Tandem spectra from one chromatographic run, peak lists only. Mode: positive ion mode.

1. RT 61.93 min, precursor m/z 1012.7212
strong (>30%): 1012.7230 850.6708
medium (5-30%): 851.6756
weak (<5%): 646.3761

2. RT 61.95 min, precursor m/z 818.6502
strong (>30%): 184.0729
medium (5-30%): 185.0765 186.0773
weak (<5%): 124.9996

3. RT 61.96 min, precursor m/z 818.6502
strong (>30%): 184.0064
medium (5-30%): 184.9900 185.9862 759.5817 800.6707 434.4554
weak (<5%): 633.6410 775.6051 385.2333

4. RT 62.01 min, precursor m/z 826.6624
strong (>30%): 183.9761 685.6660
medium (5-30%): 826.6669 627.5765 767.5979 725.5311 184.9378
weak (<5%): 221.8991 685.0386 783.7081 766.6783

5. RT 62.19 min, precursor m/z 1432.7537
strong (>30%): 1414.6863 1364.9706 812.9149 796.5608 1332.0615 1345.9359 782.5120 734.7753 733.3291 1250.0400 967.9132 831.6356 1176.3140 835.8141

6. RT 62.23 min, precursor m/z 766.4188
strong (>30%): 184.0728
medium (5-30%): 164.0079 723.5269 668.4726 120.9657 146.9814 707.4978 294.3146 295.3179 323.3495 322.3461
weak (<5%): 625.5612 279.2675 603.5760

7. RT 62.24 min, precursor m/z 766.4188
strong (>30%): 723.5903 707.5862 625.6218
medium (5-30%): 668.5748 183.9505 406.3306 641.7220 748.7242
weak (<5%): 643.7150 428.3005 603.7061 322.3903 747.7888 378.2754

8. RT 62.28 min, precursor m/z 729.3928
strong (>30%): 353.4073 712.5184 711.7350 669.4219 391.3377
medium (5-30%): 342.0592 390.3715 343.0920 392.3391 344.0727 337.3442 278.2988 338.4027 708.8463

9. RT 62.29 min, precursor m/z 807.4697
strong (>30%): 184.0728 340.0037
medium (5-30%): 763.5522 164.0079 120.9659 388.2916 146.9816 387.2892 665.5758 185.0767 764.5506
weak (<5%): 643.6010 278.2848 623.5014

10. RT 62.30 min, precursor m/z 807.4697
strong (>30%): 420.3434 421.3387 448.3710
medium (5-30%): 387.3028 789.6536 763.6146 449.3813 388.3043 788.6742 446.3499 447.3978 747.4758 339.9881 666.6390

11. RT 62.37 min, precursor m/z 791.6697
strong (>30%): 184.0179 606.6293
medium (5-30%): 185.0050 605.6401 667.6985 666.6888 185.9944
weak (<5%): 773.7810 592.7282 650.8300

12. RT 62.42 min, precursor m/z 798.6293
strong (>30%): 738.6865 739.6384
medium (5-30%): 184.0181 737.7590 657.6677
weak (<5%): 755.6431 591.6506 780.7737 754.6263

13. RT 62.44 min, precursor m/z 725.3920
strong (>30%): 351.3175 708.3231
medium (5-30%): 340.0781 333.3563
weak (<5%): 707.2327

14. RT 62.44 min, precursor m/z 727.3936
strong (>30%): 351.3773 353.4140 352.3959 710.5657 709.9312
medium (5-30%): 342.1522 340.0524 341.0806 708.5630
weak (<5%): 239.2911 668.7200 211.1964 467.4918 683.6295

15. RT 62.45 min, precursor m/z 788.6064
strong (>30%): 183.9875 605.6217
medium (5-30%): 184.9879 666.6843
weak (<5%): 772.8098 649.6121

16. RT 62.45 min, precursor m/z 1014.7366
strong (>30%): 1014.7399
medium (5-30%): 852.6875 853.6912

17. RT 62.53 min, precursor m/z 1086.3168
strong (>30%): 1038.1892 355.0331 356.0335 430.1398 429.1606 1070.1964 281.0267
medium (5-30%): 503.1666 1052.2593 504.0826 1053.9984 341.1414 1037.0857 578.1091

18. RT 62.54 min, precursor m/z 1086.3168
strong (>30%): 355.0363 1037.2118 429.1855 503.1313
medium (5-30%): 281.0688 1051.3235 1069.0131 1053.1636 577.1822 371.1340 341.0056 266.9849 445.0659 1035.4432

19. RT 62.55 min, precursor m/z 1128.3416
strong (>30%): 1110.9683 1111.9366 1041.1003 1112.8890 1068.8783
medium (5-30%): 1069.7924 1038.9874 1041.8662 965.8242 1031.0277 662.7787 1102.6564 1070.8086 827.0514

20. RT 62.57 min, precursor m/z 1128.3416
strong (>30%): 1109.9866 1111.0492 1068.0245 1039.9679 1068.9634 796.7786 1084.2880 1065.6548
medium (5-30%): 993.7053 1041.5593 965.9754 769.4279 1043.5831 872.7031

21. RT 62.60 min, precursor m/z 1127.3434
strong (>30%): 1110.0269 1108.9935 1068.0006 1066.3900 1067.1626
medium (5-30%): 1039.0829 1118.4540 1069.5134 1050.9393 822.9012 1091.8640 850.0072 878.8364 1075.5671

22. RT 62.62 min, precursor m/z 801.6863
strong (>30%): 183.9953
medium (5-30%): 185.0008 784.7478 661.6605 759.6003
weak (<5%): 783.7984

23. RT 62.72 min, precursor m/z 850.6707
strong (>30%): 850.6720 184.0731
weak (<5%): 185.0767 667.6192 124.9997

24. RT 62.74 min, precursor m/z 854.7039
strong (>30%): 671.6119 795.6035 184.0728
medium (5-30%): 670.6075 185.0764
weak (<5%): 794.6045 146.9815 186.0774 811.5565 207.9978

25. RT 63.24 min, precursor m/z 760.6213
strong (>30%): 619.6807
medium (5-30%): 184.0601 421.4008 393.3645 420.3938 365.3254 422.3853 742.7092 364.3256 392.3874 394.3710 366.3246 396.4391
weak (<5%): 340.3473

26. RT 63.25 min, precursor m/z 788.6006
strong (>30%): 183.9971 647.6818
medium (5-30%): 603.5979
weak (<5%): 770.7640 646.8590 185.0022 769.7350

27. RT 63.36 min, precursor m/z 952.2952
strong (>30%): 903.2384
medium (5-30%): 237.0223 902.3187 681.1607
weak (<5%): 607.2012 311.0916

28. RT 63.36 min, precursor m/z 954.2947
strong (>30%): 237.0786
medium (5-30%): 238.0791 239.0751 311.0970
weak (<5%): 163.0600 223.0631 207.0681 312.0984

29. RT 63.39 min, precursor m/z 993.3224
strong (>30%): 496.5442 497.5472
medium (5-30%): 268.2990 240.2680 296.3304 479.5384 478.5339
weak (<5%): 297.3332 269.3038

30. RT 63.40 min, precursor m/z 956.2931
strong (>30%): 237.0787 239.0753 238.0791
medium (5-30%): 240.0764 163.0602 311.0973
weak (<5%): 313.0946 223.0637 312.0984 207.0676 241.0711

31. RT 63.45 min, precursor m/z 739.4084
strong (>30%): 365.3629 722.2343 347.3564
medium (5-30%): 340.0007 619.7118 641.6775 640.6511 618.6966 614.5281 592.6171
weak (<5%): 720.6861 679.6254

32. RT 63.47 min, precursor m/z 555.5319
strong (>30%): 555.5378 537.5115 201.0233
medium (5-30%): 313.2393 172.9807 538.5090
weak (<5%): 219.0323 202.0808 547.1216 144.9664

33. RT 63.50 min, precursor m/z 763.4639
strong (>30%): 407.4014 389.3849
medium (5-30%): 183.9561 321.9621 621.6448 746.4563 622.6233 665.6110 745.7923
weak (<5%): 620.6703 184.9424 643.6777 578.5682 639.6033

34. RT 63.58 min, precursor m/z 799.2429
strong (>30%): 739.6639 183.9998 740.6653
medium (5-30%): 657.6393 738.8333 755.5788 781.8859 780.8391 658.7291
weak (<5%): 756.6768 591.7343 184.9455 460.4247 615.7065

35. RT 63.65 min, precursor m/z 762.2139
strong (>30%): 184.0727
medium (5-30%): 185.0765 283.0474 149.0444 343.0143 281.0500 282.0503 221.0836 147.0652
weak (<5%): 301.0582 417.0334 299.0607 341.0163 223.0802

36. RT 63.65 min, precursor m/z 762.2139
strong (>30%): 184.0266 620.6989 283.0331 507.1543 505.1644 281.0509 431.1368 506.1917 282.0735 433.1312 432.1332 621.6890
medium (5-30%): 284.0351 343.0403

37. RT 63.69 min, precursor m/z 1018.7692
strong (>30%): 1000.7737 856.6578 960.7806 523.5930 522.6619 1001.8008
medium (5-30%): 388.1335 497.5981 959.7889 958.8036 838.7399 982.9452 983.9139 854.5970

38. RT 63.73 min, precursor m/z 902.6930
strong (>30%): 183.9994
medium (5-30%): 842.7236 761.7554 843.7283 884.8549 592.5360 719.7412
weak (<5%): 841.5814 883.9497 885.8745

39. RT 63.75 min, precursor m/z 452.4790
strong (>30%): 126.0359 420.4768 406.4726
medium (5-30%): 434.3985 98.0198
weak (<5%): 435.4193

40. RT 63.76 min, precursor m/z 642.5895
strong (>30%): 642.5980 624.6143 399.4005
medium (5-30%): 264.2675 353.3963 400.4060 278.2837 369.2998 292.3004 455.4669 456.4682 383.3159 537.4854 204.1211

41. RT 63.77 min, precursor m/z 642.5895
strong (>30%): 607.5880 625.5869 624.6982 341.2822 340.2877 342.3046
medium (5-30%): 343.3812 339.3714 399.4002 623.9859 537.5532 369.2812 456.5331 353.4295

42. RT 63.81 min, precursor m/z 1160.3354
strong (>30%): 1112.0084 429.0895 355.1373 566.6495 430.1025 1143.9691 356.1697
medium (5-30%): 1132.8912 579.3607 578.1618 1102.5804 1008.9706 341.9825 595.7454

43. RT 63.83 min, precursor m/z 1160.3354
strong (>30%): 1111.4420 429.1976 355.1647 1125.1169
medium (5-30%): 1116.5024 1110.2585 1142.0795 371.1815 1142.9286 1124.2281 503.1889 549.5866 594.8276 887.3996

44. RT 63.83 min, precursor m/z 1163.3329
strong (>30%): 1155.5403 1104.0123 1114.4769 504.1749 1128.3363 503.3533 1144.9695 1145.9277 1102.9761 667.9937 496.7855 1088.2421 826.2078 355.1578

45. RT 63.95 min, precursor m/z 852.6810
strong (>30%): 793.6304 183.9581 792.6387 711.6672
medium (5-30%): 809.5928 653.6039 669.6485 808.5763
weak (<5%): 710.7015 834.6653 791.6218

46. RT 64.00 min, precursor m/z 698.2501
strong (>30%): 221.0839 225.0423 281.0503 149.0445 295.1024
medium (5-30%): 207.0318 239.0945 299.0606 147.0653 369.1209 355.0690
weak (<5%): 209.0110 167.0550 341.0166

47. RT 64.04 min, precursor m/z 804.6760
strong (>30%): 183.9611
medium (5-30%): 184.9281 680.6637 663.6573
weak (<5%): 185.9463 662.6412

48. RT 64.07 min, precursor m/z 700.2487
strong (>30%): 221.0838 149.0444 225.0423 281.0504 223.0802
medium (5-30%): 207.0317 222.0844 295.1023 147.0652 283.0476 239.0944 227.0388 297.1005 299.0609

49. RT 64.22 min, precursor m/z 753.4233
strong (>30%): 379.3820 361.3918
medium (5-30%): 736.2662 339.9977 392.2663
weak (<5%): 393.3075 709.6036 734.8566 697.6331

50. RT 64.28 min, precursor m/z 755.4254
strong (>30%): 379.3421 381.3757 380.3683 738.3972 361.3491
medium (5-30%): 363.3549 737.7604 341.9771 362.3850 339.9751 340.9767 695.6979
weak (<5%): 696.6237 277.2121

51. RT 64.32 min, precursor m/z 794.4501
strong (>30%): 735.6296 751.6478
medium (5-30%): 184.0082 653.6235 669.7382 670.7984 776.7822 734.6931 647.8159
weak (<5%): 614.6026 427.2871 671.7610 696.6926 775.8172

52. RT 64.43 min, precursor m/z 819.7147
strong (>30%): 183.9658
medium (5-30%): 184.9359 801.7697 185.9462
weak (<5%): 760.5591

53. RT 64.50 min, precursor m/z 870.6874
strong (>30%): 184.0161
medium (5-30%): 827.6655 811.7401 810.7467 685.7454 852.9030
weak (<5%): 852.0677 769.4680 606.5049 729.6832 809.8710

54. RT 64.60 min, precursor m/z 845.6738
strong (>30%): 184.0019 660.6905
medium (5-30%): 683.7816 184.9834 786.6973 827.8400 802.7611
weak (<5%): 186.0595 659.6613 682.8221 826.9747 787.6678

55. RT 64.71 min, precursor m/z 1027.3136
strong (>30%): 237.0786
medium (5-30%): 238.0803 239.0750 803.5740 1014.6725 677.9016 713.5415 232.8712 931.4018 470.4610 235.2057 392.9237 716.4926 112.9680

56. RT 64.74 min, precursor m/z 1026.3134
strong (>30%): 977.2609
medium (5-30%): 237.0257 976.3497 755.2334
weak (<5%): 681.1895 311.0696

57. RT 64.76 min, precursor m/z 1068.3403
strong (>30%): 1050.8960 1049.9508 389.1574 1007.9477 1010.7816 945.6531 450.1566 1009.4648 390.1758 927.9600
medium (5-30%): 424.1082 983.5895 1032.3674 1048.3335

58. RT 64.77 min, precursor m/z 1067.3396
strong (>30%): 1048.9257 1049.9143 1007.3716 1006.2613 460.3553 461.2947 1008.0317
medium (5-30%): 619.6558 459.3769 1023.4623 1051.1252 1008.9930 982.7333 727.5378

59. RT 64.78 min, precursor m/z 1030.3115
strong (>30%): 237.0785 239.0750 238.0789
medium (5-30%): 240.0780 163.0601
weak (<5%): 207.0685 313.0933 223.0627 311.0974 312.0962 225.0452

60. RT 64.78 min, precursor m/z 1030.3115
strong (>30%): 981.2778
medium (5-30%): 980.4034 237.0190
weak (<5%): 759.2639 239.0612 238.0128

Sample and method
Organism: Homo sapiens
MS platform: LTQ Orbitrap Velos
Study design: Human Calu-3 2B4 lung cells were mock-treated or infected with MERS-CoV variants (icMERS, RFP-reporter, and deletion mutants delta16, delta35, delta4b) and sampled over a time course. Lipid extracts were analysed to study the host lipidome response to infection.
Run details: time: 0 hours; method: lipidomics, positive mode; treatment: MERS-CoV delta35 mutant infection; material: Calu-3 2B4 cells
Data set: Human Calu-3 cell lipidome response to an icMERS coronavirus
